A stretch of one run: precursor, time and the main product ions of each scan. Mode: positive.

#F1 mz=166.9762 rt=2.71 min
149.967 6
150.024 5
151.034 37
152.134 5
152.953 8
152.977 6
155.972 100
155.983 38

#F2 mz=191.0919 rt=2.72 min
151.037 69
151.951 48
151.979 59
152.963 100
152.980 44
153.954 35
153.974 30
162.096 68
172.958 49
172.976 90

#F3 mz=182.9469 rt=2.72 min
157.086 97
163.106 100
168.994 80
177.111 80

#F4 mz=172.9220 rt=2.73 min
153.983 7
154.101 5
154.963 9
154.987 4
155.980 3
156.926 3
157.106 4
158.002 100
158.961 18
159.009 8

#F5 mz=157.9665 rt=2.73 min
155.090 83
156.077 100

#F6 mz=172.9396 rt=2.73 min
154.957 2
154.970 11
154.999 2
155.974 5
156.983 4
158.003 100
158.100 2
158.962 20
159.004 2
165.115 4

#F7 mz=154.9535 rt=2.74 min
153.994 10
154.003 15
154.063 5
154.095 11
154.164 8
154.987 70
154.994 100
155.071 13
155.091 20
155.162 6

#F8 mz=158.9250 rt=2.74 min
158.002 68
158.072 6
158.096 100
158.148 5
158.959 12
158.967 3
159.006 12
159.093 7
159.103 9
159.116 14

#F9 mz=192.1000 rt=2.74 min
151.033 24
151.949 36
151.979 25
152.964 34
152.979 12
152.994 10
154.969 100
154.989 38
155.023 11
178.993 13

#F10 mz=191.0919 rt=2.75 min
151.028 30
151.038 100
151.975 38
151.982 92
152.958 57
152.966 87
153.950 27
153.958 44
153.982 34
172.977 56

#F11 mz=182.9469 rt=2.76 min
149.968 97
165.056 56
166.077 100
166.930 41
166.980 50
167.006 40

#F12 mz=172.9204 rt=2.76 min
154.963 5
154.970 8
154.988 4
156.969 4
156.978 4
157.979 5
158.003 100
158.956 6
158.964 19
159.009 8

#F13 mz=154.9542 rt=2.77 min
149.964 100

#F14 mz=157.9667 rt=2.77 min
152.853 93
154.114 100

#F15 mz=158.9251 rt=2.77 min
154.953 100

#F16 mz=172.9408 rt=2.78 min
153.052 5
154.968 9
155.972 9
157.997 40
158.004 100
158.961 29
158.971 5
159.001 6
159.016 5
159.119 4

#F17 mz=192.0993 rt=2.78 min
151.029 16
151.948 23
151.978 29
152.960 56
153.957 30
154.964 100
154.976 26
154.983 32
154.992 42
172.978 19

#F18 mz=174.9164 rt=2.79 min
154.038 3
156.965 4
158.003 100
158.954 4
158.963 16
159.004 6
159.010 7
159.080 2
159.966 5
159.974 2

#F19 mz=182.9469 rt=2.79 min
151.064 35
165.056 42
165.065 27
165.103 49
165.918 52
167.013 100
178.998 29

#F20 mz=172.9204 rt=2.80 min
154.965 4
154.975 9
154.984 4
155.023 4
155.982 9
156.920 6
158.001 100
158.093 7
158.958 20
171.035 5

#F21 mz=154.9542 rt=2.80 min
151.834 100

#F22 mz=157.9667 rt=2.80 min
155.982 100

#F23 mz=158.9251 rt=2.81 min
158.002 100
158.095 94
158.120 4
158.147 5
158.961 32
159.006 6
159.073 5
159.090 15
159.101 30
159.117 10

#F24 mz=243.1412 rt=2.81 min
159.020 45
183.023 41
200.005 42
201.002 100
201.993 44
202.004 55
203.973 40
224.004 52
227.925 53
243.141 64

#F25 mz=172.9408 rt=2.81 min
154.906 3
154.967 4
154.992 7
155.090 2
155.975 8
156.959 3
158.002 100
158.091 2
158.962 13
166.115 2

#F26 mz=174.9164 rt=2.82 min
155.969 4
158.003 100
158.961 18
159.004 4
159.012 8
159.025 3
159.108 2
160.057 2
160.978 2
169.987 2

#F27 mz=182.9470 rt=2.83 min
153.955 69
162.098 72
165.032 52
165.990 100
167.012 78
179.000 78

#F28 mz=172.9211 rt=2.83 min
154.032 3
154.967 4
155.080 3
155.972 3
156.966 3
157.820 4
158.003 100
158.960 11
159.105 5
161.100 2

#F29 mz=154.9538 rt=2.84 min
153.962 6
153.987 3
153.998 20
154.043 7
154.060 3
154.095 3
154.120 3
154.992 100
155.071 6
155.087 7

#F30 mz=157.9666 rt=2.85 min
157.046 7
157.080 4
157.087 11
157.107 6
158.002 64
158.025 1
158.035 4
158.096 100
158.119 1
158.148 1

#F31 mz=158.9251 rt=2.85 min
158.002 61
158.096 100
158.151 8
158.958 8
158.969 9
159.001 7
159.089 9
159.096 14
159.104 14
159.118 5

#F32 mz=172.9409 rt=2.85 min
153.957 6
154.058 5
154.963 6
154.990 8
155.976 6
156.066 5
157.997 75
158.006 100
158.963 34
159.027 6

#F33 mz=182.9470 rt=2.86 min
151.815 72
154.094 67
161.106 82
162.046 80
163.058 72
166.800 100
166.974 82
168.102 67
174.069 65

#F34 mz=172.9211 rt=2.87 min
153.958 2
153.999 3
154.964 2
154.982 2
156.969 4
157.975 4
158.004 100
158.097 2
158.960 21
159.103 4

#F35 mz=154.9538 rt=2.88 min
153.978 3
153.994 13
154.006 3
154.069 6
154.113 3
154.165 3
154.968 10
154.990 100
155.058 4
155.125 12

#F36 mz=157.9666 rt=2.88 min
156.991 5
157.047 13
157.085 27
157.103 5
158.004 88
158.051 6
158.096 100
158.106 30
158.150 5
158.159 6

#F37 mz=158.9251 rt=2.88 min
157.086 100

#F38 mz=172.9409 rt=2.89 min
154.971 10
154.990 4
155.970 6
155.976 6
156.980 6
157.064 4
158.002 100
158.964 21
159.004 5
159.110 4

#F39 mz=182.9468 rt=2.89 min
150.090 90
162.041 72
165.058 100
167.009 99
179.171 76

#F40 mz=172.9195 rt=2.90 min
153.960 2
154.039 4
154.961 3
154.990 3
158.001 100
158.956 5
158.964 5
159.023 3
159.069 4
160.058 3

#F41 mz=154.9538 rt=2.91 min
154.004 23
154.083 4
154.104 6
154.115 9
154.164 5
154.990 100
155.067 11
155.087 16
155.094 7
155.155 8

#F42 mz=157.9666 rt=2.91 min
149.997 100
157.967 56

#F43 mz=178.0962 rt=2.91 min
158.040 20
158.957 100
159.004 41
159.118 20
159.967 41
160.003 22
161.111 35
163.059 27
165.052 28
171.152 21

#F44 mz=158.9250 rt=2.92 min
158.002 95
158.058 2
158.097 100
158.154 2
158.963 17
159.008 4
159.066 7
159.089 3
159.099 26
159.127 3

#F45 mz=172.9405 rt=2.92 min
154.095 6
154.962 6
154.968 15
155.963 3
155.977 7
158.003 100
158.964 21
159.012 5
159.024 5
159.081 3

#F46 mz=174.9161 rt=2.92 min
154.041 3
156.028 5
156.965 3
158.002 100
158.055 2
158.962 32
159.966 2

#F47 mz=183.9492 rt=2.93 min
153.956 48
159.970 32
165.979 46
167.014 100
168.014 43
178.991 47

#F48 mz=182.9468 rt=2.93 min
155.085 62
155.091 63
155.116 70
167.013 100
178.995 39

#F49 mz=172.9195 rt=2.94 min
152.058 5
154.044 6
154.966 6
155.973 4
156.980 5
157.055 6
158.003 100
158.953 5
158.962 13
159.006 5

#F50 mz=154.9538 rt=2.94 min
152.067 100

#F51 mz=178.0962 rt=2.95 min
151.035 29
158.956 84
158.966 100
159.004 45
161.104 35
162.034 45
162.133 35
163.997 36
164.060 47
165.053 76

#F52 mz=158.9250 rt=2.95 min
155.082 100

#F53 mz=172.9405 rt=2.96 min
154.973 7
154.983 3
158.002 100
158.959 6
158.966 5
159.105 4
159.114 3

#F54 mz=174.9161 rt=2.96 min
155.967 4
155.981 5
158.003 100
158.029 3
158.957 34
158.968 4
159.012 4
159.019 4
160.059 4
164.084 3

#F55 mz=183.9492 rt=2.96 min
151.112 57
154.099 90
155.085 100
166.956 69
168.977 55
171.929 45

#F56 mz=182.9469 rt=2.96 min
152.977 32
153.092 95
155.090 100
165.927 47
166.049 36

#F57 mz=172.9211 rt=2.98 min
154.075 2
154.966 5
155.972 2
156.919 3
156.973 2
158.002 100
158.116 2
158.961 14
159.001 7

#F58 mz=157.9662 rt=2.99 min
156.076 100

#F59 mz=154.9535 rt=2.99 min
153.993 22
154.063 4
154.078 4
154.137 9
154.157 6
154.990 100
155.058 6
155.066 4
155.087 31
155.154 8

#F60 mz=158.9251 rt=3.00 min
158.003 24
158.053 2
158.096 100
158.958 6
159.007 1
159.019 1
159.066 4
159.084 2
159.100 18
159.120 1

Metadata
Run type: blank
Method: UPLC-QTOF DDA MS/MS, 1 uL injection
Title: Zostera 171106 CDWpeak 150-1200mz
Repository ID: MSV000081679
